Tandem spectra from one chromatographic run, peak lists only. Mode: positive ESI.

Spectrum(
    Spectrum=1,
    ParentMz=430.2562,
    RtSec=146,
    mz=np.array([131.0849, 133.0888, 174.1153, 177.1049, 218.1403, 228.1190, 243.1367, 262.9984, 281.1445, 384.2390, 385.2090, 394.2427, 395.3744, 398.4494, 412.2235, 412.2652, 413.2586, 415.2148]),
    intensity=np.array([55, 29, 83, 33, 42, 59, 42, 30, 41, 31, 97, 100, 36, 37, 83, 92, 47, 44])
)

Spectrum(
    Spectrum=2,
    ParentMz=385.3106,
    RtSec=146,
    mz=np.array([133.0876, 177.1103, 209.1645, 227.1777, 235.1189, 265.1624, 283.1736, 322.2477, 323.1714, 323.2574, 327.1986, 339.2057, 340.2589, 341.2644, 367.1913, 368.2239, 369.1747, 371.2285]),
    intensity=np.array([6, 3, 13, 10, 3, 3, 2, 27, 3, 7, 3, 3, 100, 19, 2, 5, 5, 48])
)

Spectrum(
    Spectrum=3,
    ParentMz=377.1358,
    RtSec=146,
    mz=np.array([132.1029, 140.0673, 209.1173, 228.1195, 233.1150, 240.1372, 261.1280, 262.1859, 269.1635, 286.1644, 291.1352, 307.2556, 310.6710, 315.1380, 319.1275, 358.1568, 358.9180, 375.1653]),
    intensity=np.array([61, 46, 54, 54, 42, 42, 97, 45, 45, 54, 78, 59, 66, 51, 45, 40, 39, 100])
)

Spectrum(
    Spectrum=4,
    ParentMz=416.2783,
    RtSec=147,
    mz=np.array([89.0608, 103.0355, 133.0849, 134.0902, 177.1129, 207.1262, 235.1222, 353.1731, 354.1786, 371.2270, 372.2282, 382.2422, 397.1984, 398.2361, 399.1881, 399.2349, 401.2552, 412.7206]),
    intensity=np.array([17, 13, 17, 5, 14, 4, 4, 7, 3, 100, 22, 4, 3, 21, 29, 7, 3, 4])
)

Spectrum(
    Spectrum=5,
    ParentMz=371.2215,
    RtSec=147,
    mz=np.array([89.0597, 119.0581, 131.0676, 133.0879, 134.0915, 177.1138, 178.1164, 193.0829, 221.1418, 240.1512, 265.1658, 269.1543, 284.1715, 327.1976, 352.2455, 353.2100, 356.1518, 371.2257]),
    intensity=np.array([16, 3, 2, 35, 2, 26, 3, 3, 4, 2, 2, 4, 3, 8, 3, 2, 3, 100])
)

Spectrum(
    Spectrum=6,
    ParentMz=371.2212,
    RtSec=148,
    mz=np.array([87.0463, 89.0604, 133.0876, 134.0889, 149.0943, 151.0964, 156.0811, 175.0959, 177.1127, 178.1120, 221.1384, 239.1546, 265.1677, 279.1057, 283.1745, 322.2544, 327.2008, 353.2188]),
    intensity=np.array([4, 35, 100, 3, 2, 3, 3, 4, 57, 6, 21, 10, 7, 2, 11, 4, 21, 4])
)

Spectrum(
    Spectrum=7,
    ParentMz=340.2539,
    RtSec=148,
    mz=np.array([114.0908, 133.0824, 145.0490, 173.0790, 185.1137, 209.1658, 210.1664, 213.0882, 221.9253, 226.1897, 227.1721, 277.1537, 298.2807, 305.1563, 321.1451, 321.2018, 322.2487, 323.2493]),
    intensity=np.array([35, 6, 6, 5, 5, 63, 6, 7, 6, 15, 29, 6, 6, 6, 8, 7, 100, 17])
)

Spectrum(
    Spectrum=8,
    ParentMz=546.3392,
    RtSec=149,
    mz=np.array([109.0674, 112.0865, 221.0549, 228.1215, 291.1631, 308.2025, 313.1543, 343.1094, 351.0877, 352.2327, 361.1327, 393.2029, 421.2029, 451.2184, 508.7377, 528.2349, 544.7893, 546.3471]),
    intensity=np.array([4, 3, 5, 4, 4, 3, 4, 3, 4, 6, 4, 3, 6, 11, 3, 4, 3, 100])
)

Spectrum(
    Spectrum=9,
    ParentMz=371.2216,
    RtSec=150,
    mz=np.array([89.0605, 103.0778, 133.0860, 134.0989, 177.1149, 221.1384, 222.1435, 239.1497, 240.1580, 263.1493, 283.1732, 284.1783, 308.2166, 323.1679, 327.2067, 337.1839, 353.1385, 355.1968]),
    intensity=np.array([36, 6, 100, 7, 62, 15, 8, 12, 8, 10, 10, 10, 8, 9, 15, 8, 8, 11])
)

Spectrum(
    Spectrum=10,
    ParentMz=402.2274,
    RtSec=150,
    mz=np.array([103.0396, 133.0877, 163.0951, 175.0962, 177.1148, 190.0358, 221.1396, 235.1119, 265.1595, 279.1451, 284.1817, 330.1553, 339.1979, 367.1970, 371.2338, 385.2057, 386.2146, 387.2057]),
    intensity=np.array([24, 8, 4, 5, 5, 3, 3, 4, 3, 4, 3, 4, 3, 3, 3, 100, 19, 6])
)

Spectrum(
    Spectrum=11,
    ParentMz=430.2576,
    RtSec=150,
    mz=np.array([103.0380, 133.0866, 136.0757, 163.0835, 177.1122, 191.0903, 191.1069, 228.1221, 229.1271, 235.1153, 340.2084, 367.1905, 375.2173, 385.2094, 386.2099, 397.1882, 412.2553, 428.2909]),
    intensity=np.array([14, 18, 5, 5, 9, 7, 5, 20, 7, 9, 5, 5, 4, 100, 14, 5, 23, 5])
)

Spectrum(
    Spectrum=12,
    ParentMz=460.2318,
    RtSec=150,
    mz=np.array([103.0391, 160.0977, 163.0970, 204.1246, 248.1519, 279.1449, 292.1743, 323.1679, 336.2022, 380.2249, 397.2094, 414.2697, 424.2598, 442.2651, 443.2129, 443.2682, 444.2135, 444.2668]),
    intensity=np.array([9, 12, 6, 21, 16, 5, 9, 5, 9, 9, 10, 9, 5, 100, 21, 13, 9, 7])
)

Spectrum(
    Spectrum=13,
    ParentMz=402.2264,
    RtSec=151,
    mz=np.array([89.0630, 103.0380, 104.0441, 131.0708, 133.0892, 177.1119, 191.0910, 235.1176, 237.1322, 339.2018, 340.2029, 367.2007, 368.2002, 385.2077, 386.2075, 400.2625]),
    intensity=np.array([2, 9, 5, 2, 5, 11, 3, 4, 2, 5, 2, 3, 3, 100, 19, 3])
)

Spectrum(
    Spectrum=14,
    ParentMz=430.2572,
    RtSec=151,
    mz=np.array([103.0414, 129.1036, 132.0860, 177.1136, 184.0721, 221.1422, 225.1007, 228.1242, 233.0067, 320.1819, 327.2025, 385.2098, 386.2089, 393.0732, 411.1947, 412.1957, 412.2517, 428.4765]),
    intensity=np.array([56, 16, 22, 23, 16, 19, 16, 83, 23, 15, 19, 100, 34, 17, 16, 16, 27, 18])
)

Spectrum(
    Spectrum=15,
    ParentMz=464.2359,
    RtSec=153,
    mz=np.array([104.0445, 133.0824, 205.0127, 261.1335, 334.0695, 349.1854, 361.1829, 363.1960, 407.1841, 416.2421, 417.2561, 417.2897, 419.2387, 444.2222, 451.4944, 454.4488, 461.3181, 462.3175]),
    intensity=np.array([12, 12, 17, 13, 19, 21, 13, 12, 100, 26, 14, 12, 19, 18, 15, 17, 93, 75])
)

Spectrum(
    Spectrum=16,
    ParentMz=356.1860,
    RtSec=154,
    mz=np.array([89.0600, 103.0396, 113.0580, 133.0871, 144.0651, 147.0668, 191.0674, 207.1169, 235.1179, 291.0090, 293.1606, 320.2010, 321.1560, 338.1692, 339.1647, 341.1746, 341.2133, 348.6589]),
    intensity=np.array([16, 80, 22, 30, 16, 27, 14, 17, 98, 15, 22, 15, 100, 27, 37, 18, 34, 19])
)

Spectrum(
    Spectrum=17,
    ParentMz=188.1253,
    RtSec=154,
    mz=np.array([96.0810, 107.0894, 111.0846, 124.1094, 125.0986, 126.0984, 136.0834, 141.0879, 143.1232, 152.1063, 153.0902, 153.1102, 159.1232, 170.1179, 171.1031, 171.1226, 172.0428, 188.1272]),
    intensity=np.array([3, 7, 4, 3, 13, 3, 3, 3, 4, 3, 6, 3, 2, 100, 3, 11, 6, 8])
)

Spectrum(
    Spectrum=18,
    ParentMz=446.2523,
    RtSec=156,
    mz=np.array([89.0599, 103.0400, 131.0688, 133.0893, 177.1160, 191.0994, 204.1333, 215.1508, 221.1373, 284.2247, 290.0940, 323.1633, 401.2191, 411.2220, 415.2579, 429.2326, 430.2326, 444.2385]),
    intensity=np.array([14, 25, 8, 19, 12, 11, 7, 7, 9, 9, 7, 6, 7, 11, 19, 100, 25, 9])
)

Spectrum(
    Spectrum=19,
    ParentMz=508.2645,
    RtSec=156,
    mz=np.array([84.0729, 141.0900, 190.1153, 256.1135, 278.1322, 327.2238, 338.2389, 353.1136, 372.6990, 389.0997, 403.1621, 415.1812, 430.2597, 437.2323, 451.2165, 471.1807, 488.2930, 489.2967]),
    intensity=np.array([55, 61, 50, 54, 56, 65, 54, 57, 53, 51, 59, 69, 54, 50, 49, 52, 48, 100])
)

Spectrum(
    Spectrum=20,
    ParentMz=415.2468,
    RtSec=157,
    mz=np.array([89.0614, 90.0650, 103.0404, 133.0862, 175.0923, 177.1123, 178.1140, 221.1396, 223.1465, 225.0835, 235.1167, 265.1705, 283.1936, 309.1882, 309.2129, 353.2274, 371.2279, 399.1820]),
    intensity=np.array([44, 9, 6, 100, 8, 97, 14, 30, 5, 5, 6, 8, 9, 11, 7, 7, 16, 8])
)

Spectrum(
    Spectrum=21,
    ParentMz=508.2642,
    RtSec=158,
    mz=np.array([128.0643, 178.0886, 229.0112, 261.1280, 276.0974, 293.1631, 430.2110, 461.9766, 462.3513, 464.2066, 488.2572, 488.3005, 490.2794, 492.2332, 505.3101, 506.2182, 506.3144, 508.2715]),
    intensity=np.array([2, 1, 1, 1, 1, 2, 1, 1, 2, 2, 2, 2, 1, 2, 1, 1, 1, 100])
)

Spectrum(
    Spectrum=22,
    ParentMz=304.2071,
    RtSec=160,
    mz=np.array([131.0825, 135.0514, 169.0869, 171.1151, 180.0992, 180.8890, 192.9983, 199.1128, 215.1302, 215.9923, 216.1307, 247.0301, 257.1861, 264.9926, 271.1184, 281.0045, 296.9258, 302.1090]),
    intensity=np.array([8, 3, 7, 5, 10, 3, 12, 5, 100, 4, 22, 15, 3, 8, 27, 5, 6, 6])
)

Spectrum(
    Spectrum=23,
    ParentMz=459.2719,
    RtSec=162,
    mz=np.array([89.0601, 131.0674, 133.0866, 134.0911, 175.0988, 177.1141, 178.1158, 221.1409, 250.1463, 265.1644, 267.1792, 283.1743, 309.1945, 310.1899, 353.2174, 371.2293, 415.2574, 443.2629]),
    intensity=np.array([37, 8, 100, 11, 5, 100, 6, 32, 6, 31, 8, 8, 16, 5, 13, 15, 22, 7])
)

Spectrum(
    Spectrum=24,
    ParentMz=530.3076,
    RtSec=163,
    mz=np.array([134.0914, 204.1258, 220.1515, 235.1168, 248.1482, 249.1457, 292.1761, 293.1789, 336.2024, 337.2057, 380.2332, 424.2521, 458.2954, 473.1921, 486.2933, 487.2978, 502.3231, 514.2862]),
    intensity=np.array([8, 31, 13, 11, 50, 13, 73, 11, 100, 20, 28, 16, 12, 9, 27, 9, 14, 13])
)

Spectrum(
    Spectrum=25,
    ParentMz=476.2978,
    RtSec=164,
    mz=np.array([87.0492, 89.0602, 103.0406, 133.0881, 147.0677, 177.1144, 221.1378, 222.1431, 265.1666, 353.2288, 381.2071, 412.2195, 457.2320, 458.2373, 459.2805, 460.2857, 461.2909, 474.2597]),
    intensity=np.array([3, 5, 6, 18, 5, 8, 5, 3, 4, 3, 3, 3, 6, 3, 100, 25, 5, 14])
)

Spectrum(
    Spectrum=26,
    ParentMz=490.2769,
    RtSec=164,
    mz=np.array([89.0592, 103.0395, 104.0422, 133.0878, 177.1113, 191.0888, 221.1422, 221.1779, 235.1184, 265.1583, 342.1873, 353.2184, 371.2222, 385.2089, 473.2607, 474.2651, 475.2600, 488.3037]),
    intensity=np.array([7, 36, 6, 16, 13, 5, 4, 4, 9, 5, 4, 4, 4, 5, 100, 14, 7, 4])
)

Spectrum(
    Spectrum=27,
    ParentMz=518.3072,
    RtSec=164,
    mz=np.array([89.0619, 103.0414, 119.0754, 174.1141, 178.1168, 188.1256, 191.0822, 201.0741, 207.1216, 221.1391, 227.0923, 262.1609, 265.1028, 306.1967, 337.0984, 473.2564, 474.2584, 500.3156]),
    intensity=np.array([20, 44, 30, 26, 21, 22, 25, 20, 24, 37, 27, 25, 21, 39, 22, 100, 35, 24])
)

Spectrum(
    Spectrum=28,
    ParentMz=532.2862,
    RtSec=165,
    mz=np.array([103.0401, 175.1001, 191.1026, 205.1473, 229.1407, 235.1116, 279.1259, 380.2315, 430.1633, 443.2426, 473.1978, 485.3351, 487.2389, 488.2385, 516.2961, 517.3036, 530.2485, 530.3149]),
    intensity=np.array([100, 26, 22, 25, 19, 38, 19, 38, 20, 20, 71, 35, 82, 45, 50, 28, 21, 56])
)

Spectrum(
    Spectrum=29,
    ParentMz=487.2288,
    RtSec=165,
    mz=np.array([99.0516, 103.0396, 103.0760, 104.0429, 131.0704, 133.0827, 147.0634, 191.0907, 192.0973, 235.1167, 279.1454, 323.1706, 385.2024, 405.2136, 441.2310, 442.2413, 447.1115, 473.2521]),
    intensity=np.array([12, 100, 32, 12, 11, 12, 26, 55, 12, 22, 41, 13, 12, 11, 38, 20, 11, 22])
)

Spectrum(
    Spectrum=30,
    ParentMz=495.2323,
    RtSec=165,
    mz=np.array([149.0946, 181.0629, 209.1632, 215.0922, 390.9600, 395.2166, 435.3322, 437.2317, 438.2412, 449.1328, 451.3271, 453.2980, 453.3435, 453.4379, 472.1532, 478.2507, 493.2707, 495.2378]),
    intensity=np.array([10, 11, 24, 8, 8, 9, 14, 24, 9, 21, 8, 10, 100, 8, 8, 8, 22, 71])
)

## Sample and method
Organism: Homo sapiens
Mass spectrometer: maXis
Preparation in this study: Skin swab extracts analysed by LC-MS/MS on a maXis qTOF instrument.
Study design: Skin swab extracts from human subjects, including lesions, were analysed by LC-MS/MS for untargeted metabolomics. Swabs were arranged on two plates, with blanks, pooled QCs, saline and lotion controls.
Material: skin swab extract
Study: skin swabs
